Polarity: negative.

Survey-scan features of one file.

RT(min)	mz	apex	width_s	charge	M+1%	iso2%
8.98	242.858	2.2e1	9	-	-	-
8.98	100.928	1.8e1	37	-	-	-
8.98	321.747	1.2e1	8	-	-	-
8.98	176.885	9.2e0	14	-	-	-
9.00	310.778	3.0e1	12	-	-	-
9.00	166.882	1.9e1	17	-	-	-
9.01	784.919	1.9e1	13	-	-	-
9.01	430.790	1.6e1	8	-	-	-
9.01	239.862	1.5e1	22	-	-	-
9.01	234.869	1.5e1	8	-	-	-
9.03	296.784	2.7e1	14	-	-	-
9.03	148.896	2.6e1	39	-	-	-
9.03	301.781	2.1e1	6	-	-	-
9.03	248.929	2.0e1	33	-	-	-
9.03	184.888	1.9e1	17	-	-	-
9.03	101.963	1.8e1	81	-	-	-
9.03	163.884	1.4e1	11	-	-	-
9.03	186.878	1.3e1	5	-	-	-
9.05	526.076	2.3e1	14	-	-	-
9.05	261.809	1.7e1	15	-	-	-
9.05	218.817	1.6e1	10	-	-	-
9.05	526.672	1.2e1	6	-	-	-
9.06	636.009	2.4e1	7	-	-	-
9.06	361.712	1.8e1	10	-	-	-
9.06	781.881	1.7e1	4	-	-	-
9.06	640.577	1.2e1	6	-	-	-
9.08	244.848	3.1e1	7	-	-	-
9.08	174.886	1.8e1	15	-	-	-
9.08	250.933	1.8e1	11	-	-	-
9.08	180.934	1.1e1	5	-	-	-
9.10	202.884	3.3e1	11	-	-	-
9.10	102.932	3.0e1	24	-	-	-
9.10	246.847	2.8e1	19	-	-	-
9.10	531.057	2.7e1	15	-	-	-
9.10	104.926	1.3e1	30	-	-	-
9.10	142.937	8.0e0	9	-	-	-
9.12	140.894	3.5e1	104	-	-	-
9.12	236.099	1.9e1	5	-	-	-
9.12	234.865	1.4e1	9	-	-	-
9.12	592.605	1.1e1	7	-	-	-
9.12	317.747	7.1e0	7	-	-	-
9.13	303.772	3.3e1	23	-	-	-
9.13	322.743	2.2e1	11	-	-	-
9.13	488.768	1.3e1	9	-	-	-
9.13	779.867	1.1e1	10	-	-	-
9.15	401.795	2.4e1	32	-	-	-
9.15	366.713	2.2e1	9	-	-	-
9.15	778.875	2.0e1	7	-	-	-
9.15	457.766	1.7e1	15	-	-	-
9.15	146.923	1.7e1	11	-	-	-
9.15	176.849	1.5e1	8	-	-	-
9.15	236.857	1.5e1	7	-	-	-
9.15	201.886	1.4e1	8	-	-	-
9.15	640.689	1.4e1	8	-	-	-
9.17	299.776	1.9e1	11	-	-	-
9.17	204.882	1.5e1	9	-	-	-
9.18	293.167	2.4e1	15	-	-	-
9.18	324.742	2.0e1	17	-	-	-
9.18	405.693	1.3e1	8	-	-	-
9.20	236.094	2.2e1	15	-	-	-
9.20	221.149	1.6e1	11	-	-	-
9.20	214.824	1.5e1	7	-	-	-
9.20	246.928	1.4e1	8	-	-	-
9.22	340.852	2.3e1	7	-	-	-
9.22	239.806	9.1e0	8	-	-	-
9.22	235.809	6.1e0	8	-	-	-
9.23	137.001	2.8e1	6	-	-	-
9.23	418.777	2.4e1	7	-	-	-
9.25	143.894	3.4e1	47	-	-	-
9.25	316.751	1.6e1	8	-	-	-
9.25	101.961	1.6e1	14	-	-	-
9.27	244.852	2.1e1	12	-	-	-
9.27	363.704	2.0e1	8	-	-	-
9.27	430.792	1.6e1	11	-	-	-
9.29	244.847	2.4e1	10	-	-	-
9.29	238.859	2.2e1	13	-	-	-
9.29	102.929	2.0e1	7	-	-	-
9.29	174.888	1.9e1	8	-	-	-
9.29	246.934	1.3e1	7	-	-	-
9.30	429.792	2.8e1	13	-	-	-
9.30	301.775	2.6e1	24	-	-	-
9.30	237.858	1.5e1	7	-	-	-
9.30	319.745	1.5e1	11	-	-	-
9.30	295.790	1.1e1	10	-	-	-
9.30	271.859	1.1e1	7	-	-	-
9.32	310.771	2.9e1	14	-	-	-
9.32	142.890	2.6e1	31	-	-	-
9.32	260.811	2.2e1	17	-	-	-
9.34	145.891	2.3e1	30	-	-	-
9.34	188.880	2.3e1	30	-	-	-
9.34	262.815	2.3e1	12	-	-	-
9.34	166.886	1.8e1	19	-	-	-
9.35	258.819	2.2e1	7	-	-	-
9.35	187.881	2.0e1	29	-	-	-
9.35	321.744	1.9e1	5	-	-	-
9.35	564.692	1.9e1	11	-	-	-
9.35	136.885	1.1e1	16	-	-	-
9.35	441.670	1.0e1	7	-	-	-
9.37	429.785	2.7e1	13	-	-	-
9.37	362.718	2.6e1	12	-	-	-
